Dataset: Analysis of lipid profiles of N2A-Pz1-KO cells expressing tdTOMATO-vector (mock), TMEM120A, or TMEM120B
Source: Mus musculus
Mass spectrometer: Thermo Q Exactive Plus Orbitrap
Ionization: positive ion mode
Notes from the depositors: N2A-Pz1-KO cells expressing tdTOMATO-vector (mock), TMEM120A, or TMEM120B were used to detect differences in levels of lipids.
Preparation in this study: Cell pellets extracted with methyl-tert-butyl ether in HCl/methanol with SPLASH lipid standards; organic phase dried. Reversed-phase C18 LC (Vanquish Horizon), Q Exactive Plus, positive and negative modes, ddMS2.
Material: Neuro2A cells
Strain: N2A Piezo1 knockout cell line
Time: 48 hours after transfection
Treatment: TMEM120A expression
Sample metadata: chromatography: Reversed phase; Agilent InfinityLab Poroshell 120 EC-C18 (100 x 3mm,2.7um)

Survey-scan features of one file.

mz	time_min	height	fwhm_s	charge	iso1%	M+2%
376.342	10.58	3.6e5	12	-	-	-
337.271	10.58	3.2e5	17	1	20	-
668.449	10.58	1.5e5	11	1	39	-
683.542	10.58	1.3e5	8	1	37	-
321.261	10.59	1.4e5	11	-	-	-
532.328	10.59	8.6e4	13	-	-	-
744.478	10.60	3.3e5	15	1	41	-
304.261	10.61	5.9e5	15	-	-	-
315.289	10.61	2.8e5	17	-	-	-
681.494	10.61	1.4e5	10	2	79	-
678.470	10.63	2.4e5	19	-	-	-
690.469	10.63	2.1e5	26	1	47	-
327.337	10.63	2.4e5	14	-	-	-
510.435	10.63	2.0e5	13	1	30	-
659.481	10.63	1.8e5	8	2	65	-
1015.671	10.63	8.9e4	11	1	71	-
337.282	10.64	1.5e5	13	-	-	-
668.486	10.64	1.1e5	18	1	40	-
511.348	10.64	1.0e5	14	-	-	-
558.355	10.65	2.5e5	14	1	34	-
654.368	10.65	1.7e5	10	1	39	-
666.470	10.65	8.4e4	11	-	-	-
738.461	10.66	1.1e5	11	-	-	-
305.264	10.67	1.3e5	16	-	-	-
552.303	10.68	3.2e5	18	-	-	-
724.446	10.69	1.3e5	12	1	44	-
314.305	10.70	2.0e5	15	1	22	-
453.318	10.70	1.4e5	12	1	26	-
538.386	10.71	3.1e5	11	1	31	-
303.289	10.71	1.9e5	11	-	-	-
637.468	10.71	1.7e5	13	2	71	-
590.441	10.71	1.1e5	13	1	45	-
401.341	10.72	1.7e5	17	1	32	-
325.271	10.72	1.3e5	9	1	25	-
321.278	10.72	1.1e5	12	-	-	-
598.384	10.72	1.1e5	10	-	-	-
553.306	10.72	9.5e4	17	-	-	-
576.402	10.73	5.0e5	13	1	33	-
403.281	10.73	3.1e5	19	-	-	-
615.956	10.73	9.8e4	11	-	-	-
383.330	10.73	9.2e4	20	-	-	-
320.315	10.74	1.3e5	11	-	-	-
386.325	10.75	5.9e5	11	1	20	-
606.410	10.75	2.8e5	10	1	31	-
562.350	10.75	1.4e5	9	1	31	-
382.373	10.75	1.2e5	11	-	-	-
680.449	10.75	8.6e4	15	1	46	-
398.326	10.76	3.7e5	21	1	23	40
466.410	10.76	1.8e5	11	-	-	-
615.455	10.76	1.5e5	10	1	42	-
594.376	10.76	1.3e5	12	-	-	-
679.473	10.76	1.1e5	21	-	-	-
364.343	10.76	3.4e5	12	1	23	-
656.530	10.76	9.6e4	11	1	38	-
486.238	10.76	8.5e4	10	-	-	-
358.310	10.77	1.8e5	9	-	-	-
381.299	10.77	1.8e5	20	-	-	-
648.423	10.77	1.4e5	12	1	41	-
346.332	10.77	9.5e4	23	-	-	-
405.278	10.78	1.5e5	11	-	-	-
395.255	10.78	1.3e5	12	-	-	-
503.370	10.78	1.1e5	11	-	-	-
411.252	10.78	1.1e5	12	-	-	-
554.477	10.78	9.9e4	10	1	38	-
309.242	10.79	8.2e5	11	1	21	-
381.370	10.79	5.3e5	11	-	-	-
449.362	10.79	4.0e5	9	1	30	-
402.357	10.79	3.4e5	12	1	26	-
417.336	10.79	2.5e5	12	-	-	-
340.292	10.79	2.4e5	11	-	-	-
526.446	10.79	1.5e5	11	1	45	-
662.402	10.79	1.2e5	10	1	35	-
331.224	10.79	1.2e5	11	1	32	-
456.404	10.79	1.0e5	11	1	32	-
568.493	10.80	6.4e5	12	-	-	-
582.509	10.80	4.1e5	12	1	38	-
485.235	10.80	2.1e5	11	-	-	-
493.465	10.80	1.1e5	10	-	-	-
498.415	10.80	1.0e5	12	-	-	-
724.409	10.80	9.8e4	9	-	-	-
433.368	10.80	9.4e4	9	-	-	-
466.329	10.81	5.2e5	12	-	-	-
434.364	10.81	3.0e5	11	1	25	-
452.374	10.81	9.1e4	12	1	30	-
593.441	10.82	2.0e5	8	1	34	-
438.323	10.82	1.6e5	11	-	-	-
360.347	10.82	1.1e5	10	1	25	-
450.415	10.82	9.5e4	10	-	-	-
478.446	10.83	7.9e5	10	1	32	6
439.320	10.83	6.3e5	12	1	25	-
504.442	10.83	2.6e5	9	1	27	-
462.395	10.83	1.6e5	10	-	-	-
399.326	10.83	1.2e5	11	1	33	-
518.458	10.83	1.0e5	11	1	36	-
477.393	10.83	9.6e4	10	-	-	-
376.333	10.83	9.4e4	12	-	-	-
381.288	10.83	9.0e4	10	-	-	-
492.462	10.83	3.5e5	10	-	-	-
360.274	10.83	1.7e5	11	-	-	-
467.332	10.83	1.4e5	10	-	-	-
564.402	10.83	1.1e5	12	-	-	-
423.387	10.83	1.0e5	11	-	-	-
803.657	10.83	1.0e5	6	1	50	-
429.297	10.84	2.8e5	13	1	27	-
457.330	10.84	2.4e5	13	-	-	-
569.496	10.84	2.3e5	12	-	-	-
368.425	10.84	1.8e5	12	1	28	-
464.430	10.84	1.7e5	10	1	30	-
612.504	10.84	1.0e5	11	-	-	-
683.504	10.85	3.8e5	12	1	22	-
556.337	10.85	3.2e5	11	1	29	-
571.428	10.85	1.5e5	10	2	76	-
490.326	10.86	3.7e5	13	1	31	-
422.383	10.86	3.6e5	12	-	-	-
704.484	10.86	1.8e5	15	-	-	-
512.308	10.86	9.5e4	13	1	27	-
536.407	10.88	1.7e5	12	1	32	-
309.290	10.89	9.7e4	17	-	-	-
448.363	10.89	2.0e5	13	-	-	-
487.446	10.91	7.7e5	12	-	-	-
326.280	10.91	1.3e5	11	-	-	-
432.387	10.91	1.1e5	11	-	-	-
323.294	10.91	9.3e4	19	-	-	-
430.258	10.92	2.6e5	101	-	-	-
549.415	10.92	1.4e5	12	2	61	-
424.342	10.92	1.2e5	12	1	34	-
441.333	10.94	1.5e5	13	1	34	-
554.339	10.94	1.5e5	13	1	32	-
385.294	10.94	8.8e4	13	1	24	-
488.450	10.95	2.4e5	11	1	17	-
540.323	10.95	1.5e5	15	1	36	-
568.478	10.95	1.0e5	13	-	-	-
355.284	10.95	9.5e4	11	-	-	-
459.415	10.96	1.3e5	11	-	-	-
736.512	10.96	1.1e5	24	-	-	-
527.402	10.97	1.4e5	11	2	55	-
402.321	10.98	4.0e5	11	-	-	-
453.218	10.98	1.3e5	12	-	-	-
504.462	10.99	1.3e5	12	-	-	-
378.357	10.99	1.2e5	22	-	-	-
374.305	10.99	9.9e4	10	-	-	-
692.485	11.00	7.9e5	12	1	37	7
462.415	11.00	2.7e5	12	1	28	36
407.276	11.00	2.5e5	11	-	-	-
367.203	11.00	1.3e5	10	1	30	-
506.456	11.00	1.2e5	11	-	-	-
373.211	11.00	1.2e5	10	-	-	-
427.331	11.00	9.3e4	9	-	-	-
329.247	11.00	8.8e4	10	-	-	-
403.324	11.01	8.9e4	11	-	-	-
708.516	11.02	3.3e5	13	1	41	-
386.399	11.02	8.8e4	10	-	-	-
582.376	11.02	2.7e5	13	1	32	-
455.334	11.02	2.3e5	13	-	-	-
710.496	11.02	1.6e5	16	1	41	-
305.247	11.02	1.2e5	5	-	-	-
992.744	11.02	9.1e4	12	-	-	-
433.352	11.03	1.4e5	15	1	27	-
465.335	11.03	1.4e5	12	-	-	-
355.299	11.03	1.2e5	12	1	26	-
664.454	11.03	1.0e5	15	-	-	-
505.389	11.03	9.4e4	12	2	63	-
576.163	11.05	8.5e5	15	-	-	-
599.152	11.05	6.9e5	12	1	33	6
561.139	11.05	3.2e5	15	1	31	-
349.211	11.05	2.7e5	10	-	-	-
367.281	11.05	8.8e4	11	-	-	-
305.247	11.06	8.4e4	6	-	-	-
325.211	11.07	3.4e5	11	-	-	-
678.291	11.08	5.3e5	11	1	43	11
650.259	11.08	1.6e5	13	-	-	-
524.452	11.08	1.1e5	11	1	38	-
303.229	11.08	1.7e5	11	1	24	-
328.320	11.09	3.5e5	12	1	22	-
343.203	11.09	1.4e5	10	1	30	-
326.214	11.09	8.5e4	11	-	-	-
708.480	11.10	3.1e5	12	1	40	-
300.289	11.11	1.7e5	11	-	-	-
948.718	11.11	8.7e4	11	1	59	-
750.527	11.13	7.1e5	27	1	42	11
405.297	11.13	3.2e5	13	1	28	-
383.315	11.13	1.9e5	15	1	24	-
400.342	11.14	3.9e5	13	-	-	-
575.387	11.14	8.9e4	13	-	-	-
560.370	11.15	1.6e5	11	1	29	-
718.501	11.16	4.5e5	16	1	46	10
574.384	11.16	2.8e5	16	-	-	-
608.391	11.16	2.0e5	16	1	40	-
411.307	11.17	7.9e5	11	-	-	-
408.308	11.17	7.5e5	12	-	-	-
431.384	11.17	5.4e5	14	-	-	-
383.293	11.17	2.5e5	12	1	26	-
361.331	11.17	1.1e5	11	-	-	-
378.338	11.17	9.8e4	12	-	-	-
904.692	11.17	9.4e4	13	1	59	-
377.337	11.18	1.4e5	11	-	-	-
548.370	11.18	1.1e5	13	-	-	-
362.362	11.19	8.0e5	12	1	23	4
353.304	11.19	3.1e5	13	1	25	-
348.347	11.20	2.0e5	13	1	25	-
412.311	11.20	1.9e5	12	-	-	-
432.387	11.20	1.7e5	11	-	-	-
459.415	11.20	1.6e5	12	1	30	-
409.310	11.21	1.8e5	22	-	-	-
355.260	11.21	3.3e5	11	-	-	-
407.355	11.21	2.5e5	11	1	11	-
422.383	11.22	2.1e5	14	-	-	-
562.350	11.23	1.8e5	13	-	-	-
480.425	11.23	1.1e5	12	-	-	-
329.352	11.24	2.9e5	12	1	19	-
405.357	11.25	1.2e5	16	-	-	-
622.574	11.26	1.8e5	8	-	-	-
510.355	11.27	3.4e5	12	1	31	-
375.227	11.27	9.0e4	15	-	-	-
427.339	11.27	2.6e5	10	-	-	-
483.346	11.27	1.5e5	13	-	-	-
860.666	11.27	1.3e5	11	-	-	-
349.292	11.28	7.2e5	15	1	12	-
579.421	11.28	3.6e5	17	1	23	-
816.640	11.31	1.5e5	11	-	-	-
681.600	11.31	8.9e4	4	-	-	-
600.399	11.34	2.6e5	13	1	33	-
455.334	11.34	2.6e5	12	-	-	-
972.472	11.34	1.0e5	10	1	69	-
591.186	11.35	2.8e5	11	1	35	-
885.367	11.35	1.4e5	13	-	-	-
332.316	11.35	1.4e5	14	-	-	-
360.328	11.36	3.8e5	19	-	-	-
383.352	11.36	1.2e5	12	-	-	-
364.286	11.36	9.9e4	10	-	-	-
388.378	11.37	4.4e5	14	1	30	-
650.438	11.37	1.3e5	13	-	-	-
746.493	11.38	3.0e5	9	1	40	-
735.499	11.38	1.8e5	13	-	-	-
772.509	11.38	1.8e5	9	1	57	-
902.394	11.38	1.7e5	13	1	60	20
376.305	11.38	1.3e5	14	-	-	-
351.323	11.38	1.2e5	14	-	-	-
414.374	11.38	9.7e4	11	-	-	-
886.370	11.38	8.5e4	12	1	39	-
383.363	11.39	3.9e5	11	1	27	-
372.293	11.39	3.0e5	11	-	-	-
450.378	11.39	2.7e5	12	1	26	-
385.347	11.39	1.9e5	9	1	30	-
432.368	11.39	1.8e5	12	-	-	-
776.580	11.39	1.6e5	12	1	55	-
315.289	11.39	1.3e5	15	-	-	-
330.248	11.39	1.0e5	8	-	-	-
391.298	11.40	4.6e5	10	1	28	-
401.373	11.40	2.5e5	12	-	-	-
433.352	11.40	1.6e5	12	1	26	40
374.362	11.40	1.2e5	18	1	29	-
907.349	11.40	1.1e5	11	-	-	-
359.331	11.40	1.0e5	5	-	-	-
437.323	11.40	1.0e5	13	-	-	-
304.261	11.40	8.6e4	20	-	-	-
734.496	11.40	3.8e5	13	-	-	-
772.613	11.40	2.0e5	10	1	36	-
565.349	11.40	1.5e5	11	-	-	-
390.302	11.40	1.4e5	9	-	-	-
320.292	11.40	1.4e5	9	-	-	-
417.336	11.40	1.4e5	23	-	-	-
774.563	11.40	1.2e5	13	-	-	-
756.478	11.40	1.0e5	9	1	50	-
409.237	11.40	8.5e4	13	-	-	-
386.343	11.41	7.2e5	9	1	24	-
678.506	11.41	2.9e5	11	1	49	-
560.394	11.42	3.5e5	10	1	37	-
732.514	11.42	3.0e5	10	1	40	-
372.347	11.42	1.1e5	15	-	-	-
383.330	11.43	6.1e5	12	-	-	-
324.289	11.43	4.5e5	16	1	26	-
332.292	11.43	3.7e5	12	1	24	-
711.536	11.43	2.4e5	10	-	-	-
337.104	11.43	2.0e5	23	-	-	-
863.488	11.43	1.7e5	12	1	46	-
367.335	11.43	1.5e5	10	-	-	-
524.394	11.43	1.2e5	10	1	35	-
764.543	11.43	1.0e5	14	-	-	-
696.517	11.43	9.1e4	9	1	39	-
337.271	11.44	8.1e5	12	1	20	-
402.338	11.44	7.6e5	8	1	22	-
558.353	11.44	7.5e5	15	1	32	6
841.506	11.44	5.8e5	11	1	48	14
487.375	11.44	5.8e5	10	-	-	-
407.293	11.44	4.7e5	12	1	23	-
482.420	11.44	3.2e5	10	1	32	-
355.368	11.44	1.1e5	13	-	-	-
479.315	11.44	1.0e5	10	1	41	-
464.334	11.44	9.9e4	11	-	-	-
405.345	11.44	9.4e4	10	-	-	-
335.255	11.44	9.4e4	9	-	-	-
301.211	11.45	6.0e5	11	1	18	-
375.156	11.45	2.9e5	24	1	25	-
442.352	11.45	2.0e5	10	1	33	-
397.271	11.45	1.2e5	15	-	-	-
355.335	11.45	1.1e5	9	-	-	-
443.388	11.45	9.5e4	10	-	-	-
510.451	11.46	2.7e5	13	-	-	-
384.334	11.46	1.7e5	11	-	-	-
477.393	11.46	1.0e5	13	-	-	-
383.213	11.46	9.8e4	12	-	-	-
737.551	11.46	9.1e4	17	-	-	-
461.398	11.46	4.3e5	11	1	32	-
404.373	11.46	2.7e5	12	1	32	-
538.377	11.46	2.1e5	14	-	-	-
604.433	11.46	2.1e5	14	-	-	-
552.498	11.46	2.0e5	12	1	36	-
488.379	11.46	1.8e5	10	-	-	-
406.297	11.46	1.1e5	10	-	-	-
446.346	11.46	8.6e4	15	-	-	-
392.373	11.47	1.2e5	13	-	-	-
566.514	11.47	1.1e5	12	1	44	-
729.591	11.47	8.7e4	10	-	-	-
311.305	11.48	4.1e5	14	-	-	-
580.334	11.49	1.1e5	20	1	31	-
728.587	11.50	1.9e5	12	-	-	-
430.369	11.50	1.4e5	10	-	-	-
766.486	11.50	1.1e5	12	-	-	-
1005.013	11.50	1.1e5	10	-	-	-
503.413	11.50	1.1e5	15	-	-	-
383.304	11.50	9.2e4	11	-	-	-
1153.173	11.50	8.8e4	10	-	-	-
460.363	11.51	5.5e5	12	1	25	-
736.548	11.52	1.9e5	20	-	-	-
365.313	11.52	1.6e5	12	1	24	-
367.245	11.52	1.3e5	19	-	-	-
488.394	11.52	1.3e5	15	-	-	-
355.284	11.52	1.1e5	12	-	-	-
362.290	11.53	6.4e5	23	-	-	-
502.410	11.53	3.6e5	15	-	-	-
379.329	11.53	3.1e5	10	-	-	-
516.426	11.53	1.4e5	15	1	31	-
312.309	11.53	9.2e4	12	-	-	-
678.397	11.53	1.3e5	11	-	-	-
704.522	11.53	1.0e5	16	-	-	-
758.530	11.53	8.9e4	17	1	53	-
511.455	11.53	8.7e4	13	-	-	-
329.245	11.54	3.7e5	20	-	-	-
748.548	11.54	1.7e5	16	-	-	-
425.304	11.54	1.3e5	12	-	-	-
363.293	11.55	1.7e5	10	-	-	-
390.321	11.55	9.4e4	24	-	-	-
358.350	11.56	2.2e5	11	-	-	-
677.895	11.56	1.4e5	13	1	41	-
401.341	11.57	8.6e5	15	1	30	-
562.386	11.57	5.3e5	15	1	34	7
538.423	11.57	3.8e5	13	1	31	-
423.323	11.57	1.8e5	10	-	-	-
402.357	11.59	7.2e5	15	-	-	-
353.302	11.59	3.3e5	12	1	22	-
409.230	11.59	1.3e5	16	-	-	-
415.356	11.59	1.1e5	20	1	35	-
407.313	11.59	4.9e5	14	1	26	-
351.287	11.59	4.3e5	11	-	-	-
348.347	11.59	2.5e5	11	1	20	-
746.532	11.59	2.0e5	19	-	-	-
684.561	11.59	2.0e5	12	1	42	-
778.558	11.59	2.0e5	23	1	58	15
342.336	11.59	1.6e5	15	-	-	-
381.347	11.59	1.5e5	11	-	-	-
584.368	11.59	9.9e4	13	1	38	-
800.540	11.59	9.8e4	12	1	46	-
331.320	11.60	3.1e5	11	1	23	-
335.303	11.60	2.3e5	10	1	26	-
950.634	11.60	1.1e5	9	1	63	-
469.365	11.60	1.1e5	10	1	30	-
560.405	11.60	9.4e4	12	-	-	-
371.363	11.61	6.5e5	12	-	-	-
385.331	11.61	3.8e5	13	-	-	-
363.286	11.61	3.1e5	13	1	21	-
374.305	11.61	2.7e5	11	-	-	-
520.433	11.61	2.4e5	9	1	33	-
328.230	11.61	2.1e5	12	-	-	-
403.361	11.61	1.8e5	11	-	-	-
367.320	11.61	1.3e5	15	1	33	-
378.336	11.61	8.8e4	11	-	-	-
311.294	11.62	5.6e5	11	1	22	-
710.532	11.62	5.5e5	11	-	-	-
334.274	11.62	3.8e5	10	1	22	-
356.279	11.62	2.6e5	11	1	22	-
352.290	11.62	1.0e5	9	-	-	-
466.425	11.63	5.2e5	10	1	34	-
393.345	11.63	1.6e5	11	1	25	-
464.410	11.63	1.3e5	13	1	32	-
585.556	11.63	9.1e4	11	-	-	-
671.895	11.63	8.6e4	10	2	64	-
313.321	11.64	7.2e5	11	1	24	-
798.278	11.64	2.7e5	19	-	-	-
747.535	11.64	1.1e5	12	-	-	-
476.394	11.65	8.7e4	12	-	-	-
310.274	11.66	2.3e5	10	1	18	-
372.366	11.66	1.6e5	11	-	-	-
386.334	11.66	1.0e5	13	-	-	-
383.276	11.66	8.6e4	13	-	-	-
776.296	11.66	7.7e5	18	-	-	-
462.395	11.66	5.4e5	8	1	27	-
506.477	11.66	4.6e5	11	-	-	-
490.427	11.66	2.1e5	9	1	32	-
821.354	11.66	1.3e5	16	1	42	-
